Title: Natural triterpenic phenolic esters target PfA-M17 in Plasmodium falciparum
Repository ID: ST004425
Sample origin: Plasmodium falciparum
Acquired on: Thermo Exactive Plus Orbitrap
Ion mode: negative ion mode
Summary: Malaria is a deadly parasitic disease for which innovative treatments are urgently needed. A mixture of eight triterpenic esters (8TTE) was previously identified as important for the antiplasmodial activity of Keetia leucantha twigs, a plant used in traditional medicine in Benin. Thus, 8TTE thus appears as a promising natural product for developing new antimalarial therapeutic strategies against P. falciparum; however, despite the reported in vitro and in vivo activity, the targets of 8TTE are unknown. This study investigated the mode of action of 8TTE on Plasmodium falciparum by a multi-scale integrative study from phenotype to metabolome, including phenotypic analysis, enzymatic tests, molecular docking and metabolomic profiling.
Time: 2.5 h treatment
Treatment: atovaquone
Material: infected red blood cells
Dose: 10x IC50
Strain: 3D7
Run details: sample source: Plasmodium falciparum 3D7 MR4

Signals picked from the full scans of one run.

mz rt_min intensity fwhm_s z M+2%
141.008 1.15 4.9e5 8 - -
651.004 1.15 3.9e5 8 1 -
223.023 1.16 1.5e6 9 - -
223.014 1.16 1.3e6 6 - -
141.063 1.16 8.7e5 7 - -
141.006 1.16 6.6e5 7 - -
141.022 1.16 5.8e5 5 - -
227.100 1.16 5.4e5 10 - -
140.778 1.16 5.4e5 9 - -
764.524 1.16 4.5e5 10 - -
797.037 1.17 3.1e6 17 1 -
239.996 1.17 4.1e5 10 1 -
756.538 1.18 5.0e5 13 - -
169.047 1.19 1.7e6 10 1 -
255.106 1.19 1.0e6 3 - -
664.980 1.19 9.0e5 9 1 -
772.010 1.19 6.0e5 9 1 -
717.040 1.19 5.5e5 8 1 -
251.050 1.19 4.3e5 25 - -
127.001 1.19 3.7e5 9 - -
731.009 1.20 4.0e6 10 1 -
184.058 1.20 1.2e6 2 - -
582.977 1.20 1.2e6 6 1 11
764.023 1.20 1.0e6 11 1 -
500.975 1.20 9.1e5 9 1 12
746.983 1.20 7.7e5 9 - -
723.022 1.20 6.9e5 12 2 -
336.969 1.20 6.8e5 8 - -
674.033 1.20 5.6e5 11 - -
240.991 1.20 4.2e5 10 - -
418.972 1.21 8.5e5 7 1 17
102.056 1.21 7.2e5 2 - -
119.034 1.21 5.0e5 7 - -
430.066 1.22 3.9e5 4 - -
102.056 1.23 9.9e5 2 - -
173.103 1.24 3.5e6 5 1 -
236.064 1.24 1.9e6 5 1 -
184.058 1.24 1.7e6 3 1 -
255.106 1.24 1.6e6 3 1 -
337.109 1.24 8.1e5 3 - -
131.045 1.24 5.8e5 2 - -
318.067 1.24 5.7e5 4 1 -
348.063 1.24 5.7e5 3 - -
266.061 1.24 5.4e5 5 1 -
419.112 1.24 5.0e5 4 - -
154.061 1.25 2.9e6 5 1 -
217.002 1.25 1.9e6 3 1 -
143.020 1.25 1.6e6 3 - -
299.005 1.25 1.1e6 3 1 -
283.027 1.25 5.9e5 3 - -
381.008 1.25 5.8e5 3 1 -
201.024 1.25 5.2e5 3 1 14
463.010 1.25 4.4e5 3 - -
365.030 1.25 3.8e5 3 - -
320.032 1.25 6.4e5 3 - -
213.048 1.26 3.7e6 3 1 -
156.027 1.26 2.8e6 3 1 -
268.040 1.26 1.0e6 2 - -
146.064 1.26 1.0e6 2 - -
295.051 1.26 1.0e6 2 1 -
113.035 1.26 9.4e5 2 - -
391.069 1.26 8.1e5 2 - -
238.030 1.26 7.6e5 3 - -
193.064 1.26 6.5e5 4 - -
350.043 1.26 6.1e5 3 - -
377.054 1.26 5.3e5 3 - -
130.050 1.26 4.3e5 2 - -
165.077 1.26 4.1e5 3 - -
309.066 1.27 1.8e6 3 1 -
170.043 1.27 1.5e6 3 - -
321.079 1.27 1.3e6 3 1 -
272.085 1.27 1.3e6 3 - -
88.040 1.27 1.1e6 2 - -
127.051 1.27 1.1e6 2 1 -
118.050 1.27 1.0e6 2 - -
299.096 1.27 1.0e6 3 - -
242.074 1.27 8.4e5 2 - -
263.096 1.27 8.2e5 4 1 -
200.053 1.27 7.7e5 3 - -
258.069 1.27 6.7e5 2 - -
231.059 1.27 4.6e5 2 - -
104.035 1.28 4.2e6 3 1 -
254.087 1.28 1.5e6 2 1 19
119.034 1.28 1.3e6 2 - -
161.045 1.28 1.2e6 2 - -
313.111 1.28 1.0e6 2 1 -
401.096 1.28 9.0e5 2 1 -
364.114 1.28 8.3e5 3 1 -
128.035 1.28 6.2e5 5 - -
334.104 1.28 4.6e5 3 - -
175.071 1.28 3.7e5 4 - -
298.113 1.29 3.5e6 3 1 -
311.108 1.29 2.8e6 3 1 -
146.064 1.29 2.7e6 3 1 -
405.140 1.29 2.5e6 3 1 -
155.001 1.29 2.3e6 3 - -
268.102 1.29 2.0e6 2 1 -
88.040 1.29 1.4e6 5 - -
391.125 1.29 1.0e6 3 - -
291.130 1.29 6.8e5 3 - -
310.113 1.29 5.9e5 6 - -
214.048 1.29 4.5e5 4 - -
378.130 1.29 3.9e5 3 - -
277.114 1.29 3.7e5 3 - -
369.143 1.30 2.0e6 3 1 3
757.248 1.30 4.0e5 2 1 -
130.050 1.31 3.0e6 3 1 -
333.078 1.31 1.8e6 4 1 6
735.267 1.31 8.3e5 8 1 -
155.001 1.32 2.2e6 6 - -
130.050 1.33 2.5e6 3 1 -
238.088 1.34 2.1e6 9 - -
113.024 1.34 1.9e6 4 - -
89.024 1.35 3.5e6 5 1 -
119.034 1.35 2.8e6 4 - -
143.034 1.35 2.0e6 9 1 -
180.058 1.35 2.0e6 9 1 -
713.285 1.35 1.9e6 7 1 14
240.089 1.35 1.4e6 10 1 -
101.024 1.35 1.3e6 9 - -
131.034 1.35 8.2e5 7 - -
149.045 1.35 6.0e5 10 - -
236.571 1.36 4.2e5 4 - -
161.045 1.37 3.2e6 10 1 2
359.118 1.37 1.1e6 7 1 -
237.117 1.37 8.2e5 4 1 -
237.191 1.37 7.8e5 5 1 -
237.065 1.37 7.1e5 3 1 22
237.085 1.38 4.3e6 5 - -
89.024 1.38 3.2e6 3 - -
237.098 1.38 7.6e5 10 - -
114.055 1.38 3.8e5 2 - -
113.024 1.41 1.7e6 7 - -
114.055 1.42 2.6e6 2 - -
89.024 1.42 2.3e6 2 - -
237.189 1.42 4.0e5 3 - -
294.118 1.43 5.6e5 11 1 -
116.928 1.43 4.6e5 11 - -
89.024 1.44 2.1e6 4 - -
600.218 1.44 4.5e5 6 1 -
237.062 1.44 4.1e5 2 - -
114.055 1.45 2.8e6 5 1 -
658.253 1.45 1.1e6 7 1 7
180.059 1.45 9.7e5 5 - -
237.191 1.45 4.0e5 3 - -
237.085 1.47 1.3e6 7 - -
422.141 1.47 1.2e6 8 1 -
297.120 1.47 3.8e5 7 1 -
378.109 1.47 3.5e6 9 1 1
561.174 1.48 5.5e5 9 1 6
323.076 1.49 2.0e6 11 - -
320.074 1.49 1.7e6 9 - -
425.144 1.49 9.3e5 11 1 3
223.019 1.49 5.2e5 5 - -
272.089 1.49 4.6e5 13 - -
237.085 1.50 9.4e5 6 - -
215.032 1.50 7.1e5 18 - -
281.029 1.50 7.0e5 11 1 -
603.221 1.50 3.9e5 9 1 6
87.045 1.53 3.8e6 3 - -
502.158 1.54 3.9e5 12 1 -
400.090 1.56 4.7e5 13 - -
156.990 1.57 6.4e5 6 - -
116.071 1.58 6.5e5 2 - -
222.014 1.59 1.4e6 15 - -
324.081 1.59 1.2e6 14 1 -
87.045 1.60 4.1e6 3 - -
296.133 1.64 1.8e6 6 1 2
299.136 1.65 1.4e6 6 1 -
376.151 1.65 4.9e5 7 1 4
255.131 1.66 8.7e5 5 1 -
117.074 1.66 7.1e5 7 1 -
279.071 1.66 3.8e5 6 - -
198.074 1.67 4.1e6 7 1 1
280.076 1.68 5.2e5 8 1 -
87.045 1.69 3.9e6 5 - -
128.071 1.70 2.1e6 2 - -
210.074 1.75 1.2e6 7 1 -
116.928 1.75 7.7e5 20 - -
211.000 1.75 4.5e5 9 1 -
155.001 1.81 6.6e5 16 - -
142.019 1.81 6.1e5 15 - -
223.019 1.83 2.8e6 55 1 1
156.990 1.83 9.3e5 17 - -
305.022 1.83 9.0e5 20 1 2
87.045 1.84 4.1e6 3 - -
87.045 1.86 4.3e6 3 - -
142.020 1.86 5.6e5 4 - -
156.990 1.87 8.8e5 3 1 -
87.045 1.89 3.9e6 2 - -
87.045 1.92 4.1e6 3 - -
168.066 1.93 1.4e6 5 1 1
155.001 1.93 7.6e5 15 - -
87.045 1.95 4.0e6 2 - -
415.182 1.97 2.2e6 10 1 2
497.184 1.97 3.9e5 9 1 4
142.020 2.01 4.8e5 2 - -
87.045 2.02 4.2e6 6 - -
230.046 2.05 2.8e6 7 1 5
149.046 2.05 8.1e5 7 1 5
